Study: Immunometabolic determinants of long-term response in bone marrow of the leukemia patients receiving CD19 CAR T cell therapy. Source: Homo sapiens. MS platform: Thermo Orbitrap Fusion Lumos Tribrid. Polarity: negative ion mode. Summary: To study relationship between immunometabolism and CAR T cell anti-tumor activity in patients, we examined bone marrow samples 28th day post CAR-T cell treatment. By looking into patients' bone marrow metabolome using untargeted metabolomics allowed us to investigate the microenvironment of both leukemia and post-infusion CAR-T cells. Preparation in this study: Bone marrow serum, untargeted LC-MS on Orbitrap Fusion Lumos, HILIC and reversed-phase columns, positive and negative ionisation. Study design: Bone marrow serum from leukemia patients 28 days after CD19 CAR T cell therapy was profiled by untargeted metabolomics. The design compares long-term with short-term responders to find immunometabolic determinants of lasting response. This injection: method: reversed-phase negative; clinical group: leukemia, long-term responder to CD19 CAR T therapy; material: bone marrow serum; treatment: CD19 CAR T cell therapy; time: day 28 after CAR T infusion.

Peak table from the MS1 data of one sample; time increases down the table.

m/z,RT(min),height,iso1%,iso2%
490.7861,10.19,2.6e5,-,-
661.0312,10.19,2.6e5,-,-
278.9874,10.19,2.5e5,-,-
212.9978,10.19,2.2e5,-,-
424.9870,10.19,2.0e5,-,-
537.0380,10.20,2.3e5,-,-
742.5397,10.21,3.5e5,-,-
591.0280,10.21,2.9e5,-,-
581.0050,10.21,2.3e5,-,-
343.1400,10.21,2.1e5,-,-
147.9212,10.22,1.3e6,-,-
148.9390,10.22,3.7e5,-,-
104.9290,10.22,3.0e5,-,-
366.9830,10.22,2.4e5,-,-
824.5455,10.23,1.1e6,-,-
776.5450,10.23,6.1e5,-,-
975.4911,10.23,4.8e5,-,-
974.4909,10.23,3.5e5,-,-
263.0117,10.23,2.7e5,-,-
400.9869,10.23,2.2e5,-,-
856.6065,10.24,1.0e6,-,-
439.3433,10.24,9.4e5,-,-
365.2696,10.25,1.4e6,-,-
465.0549,10.25,2.8e5,-,-
524.9989,10.25,2.4e5,-,-
441.0367,10.25,2.4e5,-,-
279.2328,10.27,7.3e5,-,-
735.2429,10.27,4.0e5,-,-
1083.6635,10.28,1.5e6,66,21
554.3023,10.28,1.4e6,30,31
712.2622,10.28,1.4e6,-,-
713.2616,10.28,1.2e6,66,-
636.2619,10.28,1.2e6,50,-
525.3800,10.28,3.6e5,-,-
734.2442,10.28,3.1e5,-,-
433.0299,10.28,2.6e5,-,-
190.9936,10.28,2.4e5,-,-
667.2555,10.29,5.2e5,-,-
466.2942,10.30,6.0e5,-,-
389.0225,10.30,2.9e5,-,-
599.0150,10.30,2.5e5,-,-
621.0377,10.30,2.2e5,-,-
412.9868,10.30,2.1e5,-,-
617.0254,10.31,3.0e5,-,-
521.0434,10.31,2.4e5,-,-
557.0051,10.31,2.3e5,-,-
535.4006,10.32,8.6e5,47,-
435.3121,10.32,6.5e5,-,-
607.0215,10.32,2.6e5,-,-
437.3276,10.33,8.0e5,-,-
116.9957,10.33,2.4e5,-,-
614.3469,10.34,5.2e5,-,-
790.5406,10.34,2.7e5,-,-
792.5542,10.34,2.3e5,-,-
178.2953,10.35,6.2e5,-,-
546.2817,10.35,3.9e5,-,-
479.3381,10.36,1.2e6,-,-
489.3588,10.36,8.4e5,-,-
377.2696,10.37,8.5e5,-,-
307.0189,10.37,2.3e5,-,-
389.2698,10.38,8.3e5,-,-
319.2644,10.38,6.9e5,-,-
341.1970,10.38,5.3e5,-,-
505.3537,10.39,1.0e6,-,-
449.3277,10.39,2.8e5,-,-
461.3278,10.40,1.2e6,22,-
351.2541,10.40,5.8e5,-,-
304.9856,10.40,2.5e5,-,-
328.9859,10.40,2.3e5,-,-
233.0042,10.40,2.3e5,-,-
558.3335,10.41,4.4e5,-,-
509.3843,10.41,2.5e5,-,-
439.3433,10.42,4.0e5,-,-
258.9813,10.42,2.6e5,-,-
548.9990,10.42,2.4e5,-,-
771.5725,10.42,2.3e5,-,-
636.3503,10.43,5.5e5,-,-
441.3591,10.43,4.7e5,-,-
393.8357,10.43,4.3e5,-,-
792.5543,10.43,2.7e5,-,-
204.9894,10.43,2.5e5,-,-
521.0436,10.43,2.4e5,-,-
173.0030,10.43,2.2e5,-,-
436.2838,10.44,7.8e5,-,-
392.8379,10.44,6.1e5,-,-
661.0309,10.44,3.1e5,-,-
718.2922,10.44,2.6e5,-,-
223.0198,10.44,2.3e5,-,-
716.2934,10.45,3.4e5,-,-
571.0210,10.45,2.9e5,-,-
270.9812,10.45,2.1e5,-,-
341.8574,10.46,9.9e5,-,-
976.4918,10.46,2.8e5,-,-
613.0310,10.46,2.8e5,-,-
597.0556,10.46,2.8e5,-,-
974.4907,10.46,2.6e5,-,-
417.0367,10.46,2.6e5,-,-
591.0282,10.46,2.5e5,-,-
422.9902,10.46,2.1e5,-,-
457.3540,10.47,1.2e6,-,-
